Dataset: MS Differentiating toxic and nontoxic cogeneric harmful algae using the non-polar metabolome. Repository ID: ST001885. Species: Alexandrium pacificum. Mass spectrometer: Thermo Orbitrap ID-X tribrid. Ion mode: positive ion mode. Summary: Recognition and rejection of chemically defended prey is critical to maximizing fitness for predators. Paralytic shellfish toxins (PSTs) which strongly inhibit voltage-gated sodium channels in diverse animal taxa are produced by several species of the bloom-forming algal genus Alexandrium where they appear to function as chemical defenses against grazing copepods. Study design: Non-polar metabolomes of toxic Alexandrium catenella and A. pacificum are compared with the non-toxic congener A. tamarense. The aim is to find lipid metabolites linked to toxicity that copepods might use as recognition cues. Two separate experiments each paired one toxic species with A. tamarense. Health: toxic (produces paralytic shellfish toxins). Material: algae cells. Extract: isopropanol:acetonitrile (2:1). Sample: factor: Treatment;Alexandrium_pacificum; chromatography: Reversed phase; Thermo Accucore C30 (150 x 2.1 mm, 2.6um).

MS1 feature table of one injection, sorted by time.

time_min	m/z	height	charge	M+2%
3.79	594.460	5.6e5	-	-
3.80	623.508	6.1e5	-	-
3.80	842.651	5.2e5	-	-
3.81	1433.046	2.2e6	1	-
3.81	824.592	1.3e6	-	-
3.82	881.610	3.1e6	1	-
3.82	687.534	1.2e6	-	-
3.82	1622.182	2.1e6	1	-
3.82	549.488	1.2e6	-	-
3.82	670.507	6.9e5	-	-
3.83	738.528	3.5e6	1	-
3.83	795.191	8.1e5	-	-
3.84	807.084	1.6e6	-	-
3.84	794.202	1.6e6	-	-
3.84	808.098	9.2e5	-	-
3.84	200.276	5.4e5	-	-
3.85	173.448	2.4e6	-	-
3.85	1612.194	1.1e6	-	-
3.85	1851.330	6.4e5	-	-
3.86	602.478	2.9e6	1	-
3.86	1609.185	1.7e6	1	-
3.86	1500.169	1.4e6	1	54
3.86	1624.188	1.2e6	-	-
3.87	811.594	3.0e6	1	-
3.87	396.420	9.5e5	-	-
3.89	764.544	2.0e6	-	-
3.89	1481.069	1.9e6	1	107
3.90	744.599	2.2e6	1	-
3.90	643.472	2.0e6	1	-
3.90	829.638	1.9e6	-	-
3.90	928.635	1.2e6	-	-
3.90	722.516	7.3e5	-	-
3.90	770.584	5.4e5	-	-
3.91	768.578	2.6e6	-	-
3.91	333.242	2.4e6	1	-
3.91	726.530	1.2e6	1	-
3.91	782.593	1.1e6	-	-
3.91	728.567	8.2e5	-	-
3.91	859.649	7.2e5	-	-
3.91	840.634	6.1e5	-	-
